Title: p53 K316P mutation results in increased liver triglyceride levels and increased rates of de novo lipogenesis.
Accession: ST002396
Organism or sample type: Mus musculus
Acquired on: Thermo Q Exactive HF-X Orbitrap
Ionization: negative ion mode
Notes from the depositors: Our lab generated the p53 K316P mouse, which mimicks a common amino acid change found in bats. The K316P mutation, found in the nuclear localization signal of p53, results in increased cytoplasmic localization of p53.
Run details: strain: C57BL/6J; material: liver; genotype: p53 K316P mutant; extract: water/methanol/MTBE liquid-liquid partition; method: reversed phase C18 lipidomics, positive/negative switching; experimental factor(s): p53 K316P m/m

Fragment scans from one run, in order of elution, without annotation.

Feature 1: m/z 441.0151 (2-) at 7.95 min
# mass/charge	height
58.5128	43
60.6981	79
64.3383	45
96.9589	93
154.0817	50
217.3512	80
397.5812	47
441.0166	1000

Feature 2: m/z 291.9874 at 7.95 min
# mass/charge	height
166.8915	23
175.0652	23
228.0250	1000
228.0508	52
291.9872	985

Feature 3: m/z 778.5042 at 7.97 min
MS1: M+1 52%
# mass/charge	height
60.9904	906
88.1057	459
105.8949	426
302.1878	1000
328.2270	551
430.1880	471
431.9301	484
471.7478	467
763.5884	457
767.3755	505

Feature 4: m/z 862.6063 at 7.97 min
# mass/charge	height
60.9866	450
60.9896	808
213.0139	1000
379.9935	454
445.2946	581
703.6728	495
787.6327	512

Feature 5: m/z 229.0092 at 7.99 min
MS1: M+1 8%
# mass/charge	height
229.0090	1000

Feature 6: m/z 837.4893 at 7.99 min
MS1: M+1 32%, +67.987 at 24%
# mass/charge	height
60.9877	297
279.2331	1000
399.4575	185
634.9763	204
664.6370	236
703.5380	192

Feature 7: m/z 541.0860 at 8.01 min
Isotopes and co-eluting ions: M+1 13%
# mass/charge	height
84.0616	63
195.0228	138
213.0138	876
217.0322	140
217.0554	255
223.2150	66
490.5961	72
497.0955	1000

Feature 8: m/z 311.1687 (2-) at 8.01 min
# mass/charge	height
60.9898	13
60.9928	20
77.8527	13
98.9543	14
101.6631	12
127.9319	11
157.5744	15
183.0116	98
184.0193	16
250.9934	26
290.9825	86
297.9617	12
302.2371	25
311.1687	1000

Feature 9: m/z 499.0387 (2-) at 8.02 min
# mass/charge	height
57.1124	133
60.8131	141
60.8680	226
65.2186	131
66.2947	130
102.7708	147
113.3468	129
193.2888	149
213.0126	182
215.2866	232
215.3126	682
242.4040	157
250.9529	132
453.0318	1000

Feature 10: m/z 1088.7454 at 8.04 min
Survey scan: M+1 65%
# mass/charge	height
141.1030	293
143.1180	646
144.1017	292
155.0817	716
183.1134	288
186.1257	303
197.1292	1000
256.2027	428
257.1600	352
333.0488	288
416.1609	295
794.9438	299
951.3798	321
1088.7417	630

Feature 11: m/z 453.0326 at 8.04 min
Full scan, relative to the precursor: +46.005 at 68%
# mass/charge	height
60.9909	106
60.9939	107
117.1074	62
143.0109	212
213.0136	511
239.0103	112
410.7426	66
453.0347	1000

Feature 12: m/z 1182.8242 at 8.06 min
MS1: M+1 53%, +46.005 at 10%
# mass/charge	height
87.0449	360
197.1286	524
815.9690	412
987.7083	453
1090.1703	408
1182.8162	1000

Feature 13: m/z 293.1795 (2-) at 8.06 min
# mass/charge	height
60.9913	18
83.2141	9
92.9944	21
96.9590	526
193.1587	36
219.0288	9
219.5753	9
223.2596	9
229.0281	28
242.9854	15
244.9838	14
252.9894	34
272.9966	18
293.1794	1000

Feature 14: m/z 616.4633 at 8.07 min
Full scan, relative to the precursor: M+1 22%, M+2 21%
# mass/charge	height
53.9491	56
60.9408	109
110.9749	65
214.9729	513
350.2368	1000
532.0298	59
616.4606	97

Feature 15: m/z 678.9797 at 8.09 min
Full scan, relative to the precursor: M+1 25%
# mass/charge	height
60.9910	179
60.9944	202
166.9916	1000
302.2370	226
438.0918	105
678.9814	139

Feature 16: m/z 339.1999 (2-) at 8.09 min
# mass/charge	height
55.2529	22
59.6184	23
60.9716	55
60.9746	30
66.2785	23
69.6453	23
183.0115	80
214.8752	214
278.9848	50
290.9866	31
298.9916	47
318.9816	92
334.2685	26
339.1998	1000

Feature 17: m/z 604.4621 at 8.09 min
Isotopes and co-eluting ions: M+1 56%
# mass/charge	height
60.9713	149
75.8916	119
214.8673	1000
237.1925	116
302.1914	227
350.2373	537
392.2437	151
604.4573	617

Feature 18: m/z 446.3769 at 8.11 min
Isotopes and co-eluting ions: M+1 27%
# mass/charge	height
60.9931	51
163.0757	343
302.1825	59
408.2326	39
446.3769	1000

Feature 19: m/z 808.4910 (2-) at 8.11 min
# mass/charge	height
58.5452	600
60.2046	628
60.9903	672
60.9933	929
61.0548	634
172.4539	708
173.0733	604
209.0326	606
272.7455	604
302.2341	1000
320.2713	608
381.1830	636
620.0746	721
740.9367	610

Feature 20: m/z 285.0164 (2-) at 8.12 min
# mass/charge	height
53.1812	62
60.6917	147
66.8754	68
69.7712	81
178.9909	118
191.1994	76
216.9882	172
217.4546	108
244.9826	165
257.0215	1000
264.9879	413
275.8021	76

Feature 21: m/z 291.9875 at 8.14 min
# mass/charge	height
57.5876	22
60.8171	30
60.8199	28
104.5911	20
130.8575	20
215.6781	86
215.7033	62
228.0249	1000
241.7096	24
291.9871	949

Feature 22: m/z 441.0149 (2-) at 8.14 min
# mass/charge	height
60.9914	107
60.9947	45
63.3410	49
68.5503	55
80.1528	51
94.5542	50
96.9589	78
157.5699	53
169.9396	50
221.8902	49
330.5785	47
441.0163	1000

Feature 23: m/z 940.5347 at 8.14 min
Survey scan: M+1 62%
# mass/charge	height
112.9851	908
228.8993	1000
307.8269	892
717.8601	878

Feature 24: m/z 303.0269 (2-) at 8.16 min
# mass/charge	height
57.0856	121
60.7050	183
79.9561	188
101.1757	120
157.6750	124
193.4065	128
216.9895	269
217.1426	183
217.1670	299
220.1404	130
254.9876	281
257.0216	1000
262.9940	233
282.9830	435

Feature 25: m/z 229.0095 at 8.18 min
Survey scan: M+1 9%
# mass/charge	height
229.0095	1000

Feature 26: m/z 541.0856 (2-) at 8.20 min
# mass/charge	height
54.7263	61
60.9918	135
84.5764	74
158.7605	61
195.0241	124
213.0138	933
372.0696	73
497.0961	1000

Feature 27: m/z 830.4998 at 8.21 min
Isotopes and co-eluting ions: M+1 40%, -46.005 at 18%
# mass/charge	height
60.9877	1000
60.9907	687
152.9948	877
330.2048	590

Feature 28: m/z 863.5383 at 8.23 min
# mass/charge	height
60.9909	689
60.9939	902
213.0150	1000
299.3145	585
367.0195	719
463.8088	557

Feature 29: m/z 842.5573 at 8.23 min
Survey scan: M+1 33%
# mass/charge	height
60.9890	994
70.9811	380
83.0868	365
302.2372	1000
537.6492	471
770.6579	490

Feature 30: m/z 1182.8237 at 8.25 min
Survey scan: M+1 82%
# mass/charge	height
86.1640	772
111.6074	850
324.3290	755
324.3751	850
505.0091	1000

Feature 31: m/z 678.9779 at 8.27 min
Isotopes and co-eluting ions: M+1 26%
# mass/charge	height
97.0870	126
166.9918	1000
260.1047	110
314.9883	167
371.8622	130

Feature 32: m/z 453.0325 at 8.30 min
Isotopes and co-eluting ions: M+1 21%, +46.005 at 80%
# mass/charge	height
125.8306	67
143.0104	198
205.1853	65
213.0139	580
217.0519	288
302.1939	78
352.0848	58
453.0351	1000

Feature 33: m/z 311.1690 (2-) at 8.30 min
# mass/charge	height
57.4360	13
60.9914	21
60.9945	14
116.6275	13
183.0118	92
187.5495	13
216.9890	13
240.9883	15
244.9840	16
250.9931	19
270.9995	20
289.1484	13
290.9832	70
311.1687	1000

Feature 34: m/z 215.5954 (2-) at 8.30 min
# mass/charge	height
60.6402	237
80.2973	190
122.8935	258
125.8724	598
128.9949	461
130.1356	179
157.8616	239
165.9944	172
166.9917	706
167.9963	168
175.8708	176
194.9868	1000
195.0056	338
218.9277	551

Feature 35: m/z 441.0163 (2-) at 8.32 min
# mass/charge	height
53.8361	35
60.6406	41
61.3312	44
75.1962	40
96.9593	93
107.5610	38
118.1643	38
218.9306	89
397.5746	43
441.0168	1000

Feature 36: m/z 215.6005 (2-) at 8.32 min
# mass/charge	height
51.2222	151
60.9910	213
60.9940	235
95.7832	156
125.8723	470
128.9953	223
140.1743	148
157.8620	189
166.9923	666
171.0047	169
194.9871	1000
195.0054	257

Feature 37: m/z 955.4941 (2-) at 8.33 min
# mass/charge	height
85.3067	412
87.9919	346
143.6598	376
218.9274	1000
218.9485	418
237.6362	452
281.2501	693
344.8976	467
791.1182	540
923.8589	519

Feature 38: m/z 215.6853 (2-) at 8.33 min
# mass/charge	height
90.0852	212
93.1329	204
94.8652	192
116.9942	244
125.8723	712
128.9947	363
146.3724	227
157.8616	269
160.9099	198
166.9916	791
194.9872	1000
195.0053	375
201.1094	193
218.9209	585

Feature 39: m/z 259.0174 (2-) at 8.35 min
# mass/charge	height
60.9920	18
143.0105	79
163.0173	21
174.9982	9
190.9928	12
191.0123	9
192.9888	33
211.0160	24
213.0139	256
218.9870	17
230.9852	10
231.0251	9
239.0149	54
259.0175	1000

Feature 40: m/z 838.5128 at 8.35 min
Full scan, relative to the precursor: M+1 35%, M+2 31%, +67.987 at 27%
# mass/charge	height
60.7371	755
69.1629	482
172.9131	456
216.6628	925
216.6873	1000
303.2323	574

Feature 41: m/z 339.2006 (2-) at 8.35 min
# mass/charge	height
54.5984	29
56.7753	26
60.9931	25
60.9963	47
74.8794	27
183.0109	104
231.2168	26
278.9865	47
290.9863	50
298.9946	33
306.0700	25
318.9781	60
339.1997	1000
354.0593	27

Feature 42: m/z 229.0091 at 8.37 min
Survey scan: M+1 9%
# mass/charge	height
229.0091	1000

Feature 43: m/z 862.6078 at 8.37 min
# mass/charge	height
204.0790	393
213.0146	802
217.9668	1000

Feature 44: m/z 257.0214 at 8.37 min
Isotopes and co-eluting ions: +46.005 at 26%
# mass/charge	height
60.9904	72
60.9936	118
167.8162	50
209.0035	71
213.0142	909
216.9897	185
228.9627	61
228.9883	99
236.9970	122
257.0247	1000

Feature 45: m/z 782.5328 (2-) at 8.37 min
# mass/charge	height
54.8020	461
60.9921	1000
82.5140	466
684.7310	484

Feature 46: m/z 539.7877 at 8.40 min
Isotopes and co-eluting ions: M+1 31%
# mass/charge	height
102.9477	759
108.9427	214
118.9433	278
146.9374	981
174.8781	599
187.9412	243
190.9272	201
213.0139	468
215.0918	1000
215.1170	391
218.8680	267
280.8695	351
385.3003	224
496.0982	483

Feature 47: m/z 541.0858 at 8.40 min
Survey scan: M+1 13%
# mass/charge	height
195.0236	82
213.0138	759
241.7696	61
453.4601	71
494.5104	73
497.0946	1000

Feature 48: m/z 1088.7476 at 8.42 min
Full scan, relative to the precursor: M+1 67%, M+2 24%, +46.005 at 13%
# mass/charge	height
101.0712	397
143.1188	435
155.0823	465
186.1236	333
197.1294	1000
244.7636	211
256.2023	405
302.1920	424
680.4941	236

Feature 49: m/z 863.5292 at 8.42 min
# mass/charge	height
60.9944	539
66.9018	358
166.8988	329
213.0147	1000
302.2343	510
789.9850	445

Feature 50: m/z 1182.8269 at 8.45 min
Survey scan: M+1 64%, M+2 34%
# mass/charge	height
119.9828	508
136.9978	502
166.0161	556
302.1874	1000

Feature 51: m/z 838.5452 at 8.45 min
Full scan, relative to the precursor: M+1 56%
# mass/charge	height
60.9904	205
78.0302	88
78.9578	195
99.8941	101
165.9005	93
168.0425	231
211.1778	99
259.2442	120
302.1875	193
303.2330	1000
327.2355	202
619.5283	128
778.9971	117

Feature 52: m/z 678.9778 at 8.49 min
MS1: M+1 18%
# mass/charge	height
60.9903	267
65.0735	94
166.9916	1000
314.9857	199
363.2548	98
678.9745	185

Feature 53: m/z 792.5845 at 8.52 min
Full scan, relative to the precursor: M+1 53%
# mass/charge	height
61.0013	632
140.9094	410
471.9809	434
654.9958	468
712.7731	601
792.5809	1000

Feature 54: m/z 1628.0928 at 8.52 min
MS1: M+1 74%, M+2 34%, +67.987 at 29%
# mass/charge	height
140.5457	262
213.7009	233
222.2079	243
253.2171	554
277.2174	405
279.2334	1000
327.2318	286
470.0824	245
657.2009	308
669.8314	269
712.8333	349
910.1886	247

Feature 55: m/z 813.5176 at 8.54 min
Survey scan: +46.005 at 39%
# mass/charge	height
60.9997	368
61.0028	267
134.8840	305
253.2176	990
302.1866	1000
356.9189	294
713.2878	444

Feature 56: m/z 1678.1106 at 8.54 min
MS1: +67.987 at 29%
# mass/charge	height
123.6557	269
129.4334	278
224.0710	344
261.0108	323
277.2176	428
279.2332	1000
303.2324	961
595.6494	275
764.5225	507
838.5375	406
977.1224	287

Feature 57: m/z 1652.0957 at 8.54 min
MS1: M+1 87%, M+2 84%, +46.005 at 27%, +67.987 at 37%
# mass/charge	height
155.3302	148
185.3055	157
228.3113	150
235.6071	175
253.2177	1000
283.2445	221
303.2299	239
313.3297	205
327.2328	562
645.1274	213
713.3341	215
788.5305	196
961.0192	175
994.5068	186

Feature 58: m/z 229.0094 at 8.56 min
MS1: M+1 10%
# mass/charge	height
229.0094	1000

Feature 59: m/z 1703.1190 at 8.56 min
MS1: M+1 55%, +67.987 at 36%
# mass/charge	height
154.8739	275
253.2179	467
282.1607	302
283.2440	369
303.2324	1000
327.2327	776
409.0679	305
684.7650	296
703.5358	304
711.2772	273

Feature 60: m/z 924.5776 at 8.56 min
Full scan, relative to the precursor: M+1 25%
# mass/charge	height
137.0896	811
187.2311	925
260.2869	878
329.2513	813
638.1271	1000

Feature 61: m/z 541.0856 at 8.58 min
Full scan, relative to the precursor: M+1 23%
# mass/charge	height
52.9327	54
60.9924	80
60.9954	96
111.1507	53
195.0232	75
213.0140	750
308.7799	56
497.0956	1000
529.9250	74

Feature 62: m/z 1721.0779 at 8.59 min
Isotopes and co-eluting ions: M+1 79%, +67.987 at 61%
# mass/charge	height
127.1492	294
127.3605	295
135.3484	263
149.0318	312
156.6110	342
217.9196	1000
291.1255	323
369.1374	323
464.0439	316
865.2961	336

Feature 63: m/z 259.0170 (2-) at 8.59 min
# mass/charge	height
60.6735	14
143.0103	88
163.0172	25
174.9986	16
190.9931	14
192.9895	31
211.0167	21
213.0139	274
217.9006	22
218.9873	16
230.9848	15
238.9888	22
239.0153	76
259.0176	1000

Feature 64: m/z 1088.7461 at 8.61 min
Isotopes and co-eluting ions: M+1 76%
# mass/charge	height
101.0705	344
141.9931	313
143.1179	752
155.0813	769
157.1332	393
186.1244	362
197.1287	1000
257.1640	363
508.3469	348
532.4363	357
711.9059	458
737.5227	342
853.6723	326
1088.7422	612

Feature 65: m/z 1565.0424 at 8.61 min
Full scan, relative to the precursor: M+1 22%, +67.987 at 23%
# mass/charge	height
191.1466	227
259.5824	243
277.2169	460
279.2328	307
303.2328	1000
1306.6456	301
1457.3425	273

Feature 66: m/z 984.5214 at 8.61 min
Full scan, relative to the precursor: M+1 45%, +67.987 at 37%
# mass/charge	height
112.9845	1000
146.1434	297
179.1461	333
596.7028	311
704.5195	312
814.3227	302

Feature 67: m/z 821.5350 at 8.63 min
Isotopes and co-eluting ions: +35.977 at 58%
# mass/charge	height
60.9961	372
152.9937	197
178.8612	188
279.2330	195
281.2469	1000
302.2341	541
307.2644	235
329.2495	472
701.6375	179
706.3951	263
760.5642	193

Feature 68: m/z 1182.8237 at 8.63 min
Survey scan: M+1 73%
# mass/charge	height
185.0309	545
217.9484	1000
223.1708	598
331.2373	501
526.5886	533
797.4252	689
946.5697	521
980.3135	637

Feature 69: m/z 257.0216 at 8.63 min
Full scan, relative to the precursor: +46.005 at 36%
# mass/charge	height
60.9929	113
60.9959	66
140.9956	61
179.2005	56
182.9541	85
213.0139	1000
216.9683	56
216.9899	229
228.9890	120
231.0250	77
236.9952	111
257.0243	912

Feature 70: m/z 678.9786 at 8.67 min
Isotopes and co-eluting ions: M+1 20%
# mass/charge	height
60.9954	185
92.9472	86
166.9919	1000
314.9867	115
678.9753	171

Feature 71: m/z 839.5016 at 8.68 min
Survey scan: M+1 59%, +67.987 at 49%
# mass/charge	height
60.9898	307
108.9039	134
279.2331	1000
281.2486	822
334.8124	177

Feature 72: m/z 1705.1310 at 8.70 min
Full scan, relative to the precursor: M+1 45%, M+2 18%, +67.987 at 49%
# mass/charge	height
136.3823	99
158.9712	96
279.2327	1000
280.2364	113
283.2432	208
292.5110	107
327.2332	478
504.3046	97
575.5751	106
713.3394	146
791.3013	116
814.5397	197
815.2656	114
815.5438	107

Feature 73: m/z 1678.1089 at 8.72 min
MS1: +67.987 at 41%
# mass/charge	height
151.8413	543
253.2187	596
279.2315	1000
283.2421	657
327.2314	968
334.5272	596
1358.0073	594

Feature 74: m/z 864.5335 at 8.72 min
# mass/charge	height
60.9997	1000
213.0137	675
302.1868	911
711.9295	553

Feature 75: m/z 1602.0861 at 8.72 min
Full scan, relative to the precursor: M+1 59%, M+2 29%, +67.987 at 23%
# mass/charge	height
165.1528	90
279.2328	925
280.2351	196
281.2487	1000
282.2519	189
302.1891	199
410.4494	81
545.6749	97
669.9084	84
771.5207	173
772.5131	122

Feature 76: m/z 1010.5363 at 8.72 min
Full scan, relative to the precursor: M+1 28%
# mass/charge	height
87.0026	346
112.9845	1000
302.2380	630
397.2381	392
442.5371	350
458.9245	374
494.4909	354
625.4431	335
704.3535	458

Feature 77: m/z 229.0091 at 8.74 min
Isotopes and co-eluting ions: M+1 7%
# mass/charge	height
229.0090	1000

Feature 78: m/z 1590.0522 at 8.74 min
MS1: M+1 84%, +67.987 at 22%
# mass/charge	height
140.0105	154
253.2172	1000
283.2428	323
303.2337	115
327.2328	735
450.2651	123
760.4944	199

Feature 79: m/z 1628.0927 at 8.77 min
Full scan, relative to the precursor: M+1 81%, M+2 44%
# mass/charge	height
192.8815	178
227.2024	494
228.1327	209
279.2327	618
281.3992	232
303.2344	1000
368.0120	203
537.1567	227
563.2842	216
584.6428	233
738.5051	307
774.5038	240
814.5481	284

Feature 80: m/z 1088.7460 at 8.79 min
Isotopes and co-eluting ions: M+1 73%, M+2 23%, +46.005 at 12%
# mass/charge	height
155.0819	619
183.1129	251
186.1235	268
197.1292	1000
236.1229	245
313.6744	237
577.6753	258
1088.7444	442

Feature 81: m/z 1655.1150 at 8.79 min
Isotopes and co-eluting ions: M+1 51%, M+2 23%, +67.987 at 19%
# mass/charge	height
150.0015	102
168.0415	106
200.7285	110
253.2168	390
279.2359	191
302.1870	182
303.2330	1000
304.2371	230
711.4974	169
715.1766	101
764.5273	115
815.5374	130
904.2868	97
1123.7775	102

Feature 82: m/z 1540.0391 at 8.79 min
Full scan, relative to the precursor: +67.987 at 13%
# mass/charge	height
106.8278	57
196.0376	82
253.2177	1000
283.2437	209
302.2375	175
327.2329	583
372.5599	64
450.2621	106
576.8240	67
711.4528	97
711.5770	86
760.4880	146
1460.7050	64

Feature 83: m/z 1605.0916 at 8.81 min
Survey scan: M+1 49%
# mass/charge	height
188.6406	70
253.2169	875
254.2212	147
259.2422	95
302.1848	217
303.2328	1000
304.2362	176
314.4457	74
478.2967	98
712.0180	111
764.5193	191
765.5261	159

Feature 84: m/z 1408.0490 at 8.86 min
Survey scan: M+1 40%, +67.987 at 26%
# mass/charge	height
142.0402	86
246.8863	102
253.2171	615
254.2199	137
302.1885	203
303.2325	1000
304.2365	313
627.5007	739
628.5043	720
708.6396	118
765.5252	115
889.8713	108
1172.0480	93

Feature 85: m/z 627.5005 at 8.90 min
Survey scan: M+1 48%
# mass/charge	height
51.9418	70
60.9940	108
60.9970	115
88.9334	77
162.0663	80
167.0213	85
627.5005	1000

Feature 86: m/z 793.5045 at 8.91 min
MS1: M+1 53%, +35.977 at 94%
# mass/charge	height
57.0399	282
60.9908	608
60.9939	344
77.9546	311
83.0636	325
136.8832	300
152.9440	327
255.2318	1000
327.2335	401
625.1090	307
661.6436	302
753.4778	282

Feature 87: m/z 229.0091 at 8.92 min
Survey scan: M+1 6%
# mass/charge	height
229.0091	1000

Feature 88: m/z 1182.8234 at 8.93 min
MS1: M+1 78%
# mass/charge	height
107.6432	564
138.0127	569
141.0939	549
188.6582	541
706.4874	1000

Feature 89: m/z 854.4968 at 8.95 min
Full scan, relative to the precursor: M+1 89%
# mass/charge	height
61.0003	507
72.9333	198
78.9574	236
115.0175	215
185.9724	260
279.2328	1000
327.2358	342
570.7178	257
711.9865	424
736.8328	234

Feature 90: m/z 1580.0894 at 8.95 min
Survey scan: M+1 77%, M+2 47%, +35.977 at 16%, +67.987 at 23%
# mass/charge	height
125.0068	45
125.1294	43
199.6953	45
214.0227	41
227.2011	163
253.2166	203
279.2329	1000
285.0726	47
302.1854	77
303.2330	365
599.1160	45
712.3740	50
714.5049	103
790.5433	69

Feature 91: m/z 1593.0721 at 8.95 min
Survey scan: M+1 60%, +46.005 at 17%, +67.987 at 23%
# mass/charge	height
140.0114	99
141.6407	75
279.2333	1000
280.2363	253
283.2436	245
284.2472	86
302.2366	218
303.2310	90
327.2335	560
328.2381	94
673.9897	72
713.3931	108
1105.6237	82
1307.7590	66
